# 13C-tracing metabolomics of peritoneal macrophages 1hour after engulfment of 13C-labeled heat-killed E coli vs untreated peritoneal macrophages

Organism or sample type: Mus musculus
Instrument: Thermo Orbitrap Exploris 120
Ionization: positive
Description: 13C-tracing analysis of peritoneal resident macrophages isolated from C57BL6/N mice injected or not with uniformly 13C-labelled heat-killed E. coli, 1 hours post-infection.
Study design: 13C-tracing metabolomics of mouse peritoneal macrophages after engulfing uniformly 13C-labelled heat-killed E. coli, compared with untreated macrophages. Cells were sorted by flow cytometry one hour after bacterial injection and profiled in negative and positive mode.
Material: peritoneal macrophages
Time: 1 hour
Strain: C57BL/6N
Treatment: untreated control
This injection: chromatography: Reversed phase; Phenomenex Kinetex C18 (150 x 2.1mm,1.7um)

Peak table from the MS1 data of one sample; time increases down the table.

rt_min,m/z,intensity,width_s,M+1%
0.59,712.820,4.8e5,2,24
0.59,600.883,4.6e5,1,-
0.59,780.807,4.0e5,2,20
0.59,914.813,3.6e5,1,-
0.59,872.832,3.1e5,1,-
0.59,707.842,2.9e5,1,-
0.59,741.836,2.6e5,1,-
0.59,365.193,2.5e5,2,18
0.59,775.829,2.3e5,1,-
0.59,749.822,2.3e5,1,-
0.59,809.823,2.1e5,1,-
0.59,817.810,2.1e5,1,-
0.59,78.096,2.0e5,1,-
0.59,745.346,2.0e5,1,-
0.59,673.848,1.9e5,1,-
0.59,851.803,1.9e5,1,-
0.59,669.372,1.9e5,1,-
0.59,265.112,1.8e5,1,-
0.59,660.806,1.7e5,1,-
0.59,699.855,1.6e5,1,-
0.59,843.817,1.5e5,1,-
0.59,306.894,1.5e5,2,-
0.59,219.083,1.4e5,1,-
0.59,643.365,1.3e5,1,-
0.59,639.854,1.3e5,2,-
0.59,302.899,1.2e5,2,-
0.59,197.101,1.1e5,2,-
0.59,181.083,1.1e5,2,-
0.59,270.978,9.9e4,2,-
0.59,167.068,7.9e4,2,-
0.59,195.063,7.7e4,2,-
0.59,748.857,7.4e4,1,-
0.59,223.094,7.2e4,1,-
0.59,319.224,6.2e4,1,-
0.59,854.813,1.3e6,1,16
0.59,174.938,1.3e6,1,-
0.59,202.078,1.1e6,28,-
0.59,258.899,1.1e6,1,-
0.59,676.857,9.2e5,1,-
0.59,710.851,9.2e5,1,-
0.59,106.951,8.8e5,1,-
0.59,778.838,8.8e5,1,-
0.59,922.800,8.4e5,1,-
0.59,425.215,8.0e5,2,23
0.59,394.874,7.1e5,1,-
0.59,462.862,6.8e5,1,-
0.59,684.844,6.7e5,1,-
0.59,122.925,6.4e5,1,-
0.59,846.825,6.2e5,1,-
0.59,804.845,6.1e5,1,-
0.59,752.831,6.0e5,1,-
0.59,666.824,5.3e5,1,-
0.59,530.849,5.3e5,1,-
0.59,734.812,4.7e5,1,-
0.59,598.837,4.4e5,1,-
0.59,760.819,4.4e5,1,24
0.59,802.799,4.2e5,1,-
0.59,320.868,4.0e5,2,-
0.59,726.825,3.9e5,1,-
0.59,888.806,3.9e5,1,-
0.59,608.869,3.9e5,1,-
0.59,326.887,3.7e5,1,-
0.59,692.832,3.2e5,1,-
0.59,828.806,3.0e5,1,-
0.59,456.843,3.0e5,2,-
0.59,974.814,2.9e5,1,-
0.59,715.829,2.8e5,1,-
0.59,956.794,2.7e5,1,-
0.59,156.042,2.7e5,2,-
0.59,677.358,2.6e5,1,-
0.59,783.816,2.5e5,1,-
0.59,70.542,2.5e5,1,-
0.59,388.856,2.4e5,2,-
0.59,616.856,2.4e5,1,-
0.59,896.794,2.4e5,1,-
0.59,190.912,2.3e5,1,-
0.59,779.340,2.2e5,1,-
0.59,916.782,2.2e5,1,-
0.59,524.831,2.0e5,2,-
0.59,919.792,2.0e5,1,-
0.59,940.819,1.9e5,1,-
0.59,592.818,1.9e5,1,-
0.59,728.793,1.8e5,1,-
0.59,312.911,1.8e5,1,-
0.59,877.810,1.8e5,1,-
0.59,813.334,1.7e5,1,85
0.59,839.340,1.5e5,1,-
0.59,737.359,1.5e5,1,-
0.59,135.003,1.4e5,1,-
0.59,635.378,1.3e5,1,-
0.59,964.782,1.2e5,1,-
0.59,864.769,1.1e5,1,-
0.59,321.240,1.0e5,2,-
0.59,195.099,1.0e5,2,-
0.59,176.936,9.7e4,1,-
0.59,893.784,9.7e4,1,-
0.59,439.872,8.1e4,1,-
0.59,291.193,7.9e4,2,-
0.59,381.167,7.3e4,1,-
0.59,183.063,6.4e4,1,-
0.59,305.246,6.1e4,4,-
0.60,351.057,5.7e5,1,-
0.60,122.081,5.3e5,2,-
0.60,144.063,4.4e5,1,-
0.60,441.189,3.0e5,2,21
0.60,140.068,1.8e5,2,-
0.60,193.131,7.0e4,2,-
0.60,209.078,6.6e4,2,-
0.60,283.070,1.5e6,1,8
0.60,237.973,6.9e5,1,-
0.60,277.062,3.8e5,2,-
0.60,299.044,3.1e5,1,-
0.60,293.025,1.7e5,1,-
0.60,150.014,1.7e5,1,-
0.61,96.922,5.5e5,1,-
0.61,163.978,5.1e5,1,-
0.61,131.501,5.0e5,1,-
0.61,169.058,4.7e5,1,-
0.61,82.945,4.4e5,1,-
0.61,206.894,3.9e5,1,-
0.61,140.506,3.6e5,1,-
0.61,191.040,3.2e5,1,-
0.61,280.092,2.9e5,1,-
0.61,208.891,2.5e5,1,-
0.61,106.050,2.4e5,1,-
0.61,408.085,2.1e5,1,-
0.61,430.067,2.1e5,1,-
0.61,133.061,2.1e5,1,-
0.61,206.055,2.0e5,2,-
0.61,164.128,1.8e5,1,-
0.61,341.028,1.6e5,1,-
0.61,112.896,1.5e5,1,-
0.61,98.919,1.5e5,1,-
0.61,204.995,1.3e5,1,-
0.61,76.039,1.1e5,5,-
0.61,155.043,9.8e4,1,-
0.61,207.972,8.2e4,2,-
0.61,185.960,1.6e6,1,-
0.61,80.948,1.6e6,1,-
0.61,227.944,1.4e6,1,-
0.61,147.076,1.2e6,1,-
0.61,316.982,1.1e6,1,-
0.61,220.968,9.6e5,2,-
0.61,295.000,6.5e5,1,-
0.61,374.941,5.9e5,1,-
0.61,229.941,4.6e5,1,-
0.61,243.918,4.2e5,1,-
0.61,90.055,3.8e5,1,-
0.61,301.877,3.3e5,1,-
0.61,150.000,3.0e5,1,-
0.61,138.907,3.0e5,1,-
0.61,332.956,2.9e5,1,-
0.61,376.938,1.8e5,1,-
0.61,390.915,1.7e5,1,-
0.61,110.027,1.3e5,1,-
0.61,353.817,1.0e5,1,-
0.61,355.814,1.0e5,1,-
0.61,384.897,9.2e4,1,-
0.61,324.735,9.2e4,1,-
0.61,326.938,8.4e4,2,-
0.61,318.978,8.2e4,1,-
0.61,411.776,6.7e4,1,-
0.62,184.073,1.0e6,2,4
0.62,251.037,4.4e5,1,-
0.62,130.050,4.3e5,3,-
0.62,192.024,4.0e5,1,-
0.62,258.110,4.0e5,1,-
0.62,114.066,3.3e5,1,-
0.62,420.015,2.1e5,1,-
0.62,120.066,2.0e5,2,-
0.62,463.979,2.0e5,1,-
0.62,295.858,2.0e5,1,-
0.62,441.997,2.0e5,1,-
0.62,178.009,2.0e5,2,-
0.62,237.900,2.0e5,2,-
0.62,214.006,1.9e5,1,-
0.62,339.021,1.5e5,1,-
0.62,398.033,1.5e5,1,-
0.62,365.105,1.4e5,2,-
0.62,297.855,1.4e5,1,-
0.62,164.008,1.3e5,2,-
0.62,176.103,1.2e5,1,-
0.62,271.965,9.8e4,1,-
0.62,304.956,9.3e4,1,-
0.62,325.005,9.2e4,1,-
0.62,208.817,8.8e4,2,-
0.62,273.018,8.1e4,1,-
0.62,248.197,8.1e4,1,-
0.62,266.776,6.8e4,1,-
0.62,442.855,6.0e4,1,-
0.62,134.045,6.2e5,5,6
0.62,84.045,2.5e5,11,-
0.62,205.068,2.5e5,1,-
0.62,255.097,1.3e5,1,-
0.62,256.944,7.2e4,2,-
0.62,219.027,6.5e4,1,-
0.62,203.053,8.3e5,2,-
0.62,84.081,4.9e5,2,-
0.62,367.991,4.6e5,1,10
0.62,389.973,1.8e5,1,-
0.62,381.986,1.2e5,2,-
0.62,471.024,1.2e5,1,-
0.62,493.006,1.1e5,1,-
0.62,344.014,7.4e4,6,-
0.62,255.937,7.4e4,2,-
0.62,206.820,7.0e4,2,-
0.62,370.355,6.5e4,11,-
0.62,114.074,6.1e4,2,-
0.63,346.009,1.4e6,7,9
0.63,146.118,8.0e5,1,-
0.63,122.027,5.4e5,1,-
0.63,277.176,3.7e5,1,-
0.63,142.948,2.8e5,4,-
0.63,164.930,2.5e5,1,-
0.63,289.945,1.5e5,1,-
0.63,101.096,1.0e5,2,-
0.63,138.055,7.0e4,2,-
0.63,180.904,6.6e4,2,-
0.63,302.020,6.4e4,7,-
0.63,664.117,5.1e5,1,-
0.63,217.082,1.6e5,1,-
0.63,324.059,1.0e5,3,-
0.63,238.928,9.4e4,2,-
0.63,268.086,7.7e4,1,-
0.64,348.070,1.4e6,1,-
0.64,144.102,4.0e5,1,-
0.64,352.055,2.1e5,1,-
0.64,294.861,1.7e5,1,-
0.64,263.160,1.7e5,1,-
0.64,179.048,1.0e5,1,-
0.64,248.149,1.1e6,1,-
0.64,102.128,1.0e6,1,-
0.64,218.139,9.2e5,1,-
0.64,241.155,6.0e5,1,-
0.64,173.078,5.9e5,1,-
0.64,182.081,5.5e5,1,9
0.64,194.118,5.5e5,1,-
0.64,166.086,4.6e5,2,-
0.64,169.036,3.5e5,1,-
0.64,158.118,2.7e5,1,-
0.64,229.155,2.5e5,1,-
0.64,233.150,2.5e5,1,-
0.64,138.122,2.4e5,1,-
0.64,219.134,2.1e5,1,-
0.64,189.123,2.0e5,1,-
0.64,139.050,2.0e5,1,-
0.64,150.058,1.9e5,1,-
0.64,210.112,1.9e5,1,-
0.64,192.138,1.9e5,1,-
0.64,123.103,1.9e5,1,-
0.64,268.104,1.7e5,1,-
0.64,203.139,1.6e5,1,-
0.64,232.154,1.6e5,1,-
0.64,86.097,1.6e5,1,-
0.64,309.089,1.3e5,1,-
0.64,150.128,1.2e5,1,-
0.64,202.180,1.2e5,1,-
0.64,198.087,1.1e5,1,-
0.64,208.133,1.1e5,1,-
0.64,397.987,9.4e4,2,-
0.64,170.081,8.8e4,1,-
0.64,362.010,8.7e4,1,-
0.64,151.097,7.4e4,1,-
0.64,130.086,7.4e4,2,-
0.64,354.096,7.0e4,1,-
0.65,217.105,7.4e5,2,8
0.65,261.131,5.3e5,2,-
0.65,142.026,3.0e5,6,-
0.65,195.123,1.8e5,2,-
0.65,239.149,1.8e5,2,-
0.65,275.110,1.7e5,2,-
0.65,231.084,1.6e5,2,-
0.65,175.119,1.0e5,2,-
0.65,114.055,9.0e4,6,-
0.65,158.096,7.5e4,3,-
0.65,271.227,2.2e5,93,16
0.65,100.076,1.5e5,78,-
0.65,175.954,6.2e4,7,-
0.66,171.959,2.7e5,5,-
0.67,131.930,7.6e5,5,-
0.67,151.937,2.0e5,5,-
0.67,173.957,1.8e5,6,-
0.67,251.889,1.6e5,4,-
0.67,300.826,8.7e4,4,-
0.67,130.159,8.4e4,6,-
0.67,163.956,7.1e4,4,-
0.67,189.888,6.6e4,5,-
0.67,268.821,6.5e4,5,-
0.67,305.157,6.1e4,2,-
0.67,149.940,6.4e5,5,-
0.67,170.961,2.7e5,5,-
0.67,133.927,2.5e5,5,-
0.67,318.945,7.0e4,4,-
0.68,213.983,1.6e5,5,-
0.68,190.967,1.1e5,5,-
0.68,270.933,6.8e4,5,-
0.68,313.889,6.3e4,4,-
0.68,176.953,6.3e4,6,-
0.68,298.829,1.1e5,4,-
0.68,175.957,6.6e4,4,-
0.68,349.018,6.4e4,6,-
0.68,272.862,6.2e4,4,-
0.69,229.907,6.1e5,5,-
0.69,231.904,1.8e5,4,-
0.69,360.829,1.7e5,4,-
0.69,203.975,1.1e5,4,-
0.69,90.507,2.6e5,4,-
0.70,238.952,8.6e4,7,-
0.70,119.029,6.7e4,1,-
0.70,97.515,1.4e6,4,-
0.70,233.960,1.3e5,7,-
0.70,308.858,1.2e5,4,-
0.70,91.028,1.2e5,3,-
0.70,177.087,1.0e5,9,-
0.70,177.958,9.7e4,8,-
0.70,199.975,7.5e4,5,-
0.70,310.855,7.4e4,4,-
0.71,105.520,8.3e5,5,-
0.71,184.986,3.3e5,2,-
0.71,117.982,1.5e5,9,-
0.71,362.826,1.1e5,4,-
0.71,235.960,6.9e4,6,-
0.71,74.060,6.5e4,9,-
0.71,210.009,6.5e4,7,-
0.71,102.034,8.7e5,9,-
0.71,195.968,1.6e5,9,-
0.71,109.522,5.0e5,8,-
0.71,123.055,3.0e5,4,-
0.71,138.495,1.3e5,6,-
0.71,210.944,7.2e4,8,-
0.72,111.519,2.2e5,8,-
0.72,143.997,1.6e5,58,-
0.72,136.062,9.5e4,78,-
0.72,103.019,7.0e4,6,-
0.72,127.979,1.2e6,4,4
0.72,118.528,7.1e5,14,-
0.72,89.008,7.0e5,55,-
0.72,291.907,3.6e5,7,-
0.72,90.507,3.6e5,3,-
0.72,236.957,1.9e5,8,-
0.72,318.887,8.1e4,4,-
0.72,105.022,7.9e4,5,-
0.72,88.076,6.2e4,5,-
0.72,209.945,6.2e4,7,-
0.73,98.014,1.7e6,7,-
0.73,126.987,2.6e5,11,-
0.73,218.984,1.9e5,6,-
0.73,173.985,1.7e5,7,-
0.73,151.035,1.3e5,63,-
0.73,130.008,1.2e5,57,-
0.73,139.988,9.7e4,5,-
0.73,192.933,9.3e4,7,-
0.73,225.956,7.5e4,4,-
0.73,193.930,1.6e6,12,2
0.73,234.957,1.5e6,8,-
0.73,81.521,1.0e6,11,-
0.73,145.990,6.8e5,6,4
0.73,169.006,4.8e5,5,9
0.73,184.986,4.7e5,2,-
0.73,125.986,3.5e5,10,-
0.73,168.983,1.7e5,8,-
0.73,192.922,1.1e5,3,-
0.73,106.520,9.9e4,5,-
0.73,102.536,8.6e4,8,-
0.73,201.927,8.2e4,18,-
0.73,104.522,6.9e4,6,-
0.73,112.520,6.7e4,5,-
0.73,108.023,6.2e4,4,-
0.74,97.515,1.7e6,8,-
0.74,112.018,7.4e5,7,-
0.74,88.509,7.3e5,21,-
0.74,100.011,5.7e5,10,15
0.74,94.045,2.7e5,9,-
0.74,167.013,2.6e5,8,-
0.74,91.028,1.3e5,6,-
0.74,140.996,1.2e5,13,-
0.74,252.944,9.6e4,15,-
0.74,128.987,7.9e4,5,-
0.74,197.001,7.4e4,6,-
0.74,96.515,6.4e4,5,-
0.74,385.346,6.1e4,18,-
0.74,211.941,8.3e5,11,-
0.74,82.537,8.3e5,19,-
0.74,68.993,5.1e5,6,-
0.74,140.962,2.9e5,59,-
0.74,134.039,1.5e5,5,-
0.74,143.040,1.4e5,7,-
0.74,155.974,1.3e5,25,-
0.74,158.972,1.2e5,30,-
0.74,91.006,1.1e5,5,-
0.74,191.935,9.4e4,9,-
0.74,232.961,8.7e4,7,-
0.74,145.035,8.5e4,58,-
0.74,176.950,8.0e4,5,-
0.74,220.954,7.2e4,6,-
0.74,120.024,6.7e4,14,-
0.74,188.458,6.4e4,5,-
0.74,106.022,6.2e4,3,-
0.75,224.948,6.5e5,6,-
0.75,99.531,4.4e5,62,-
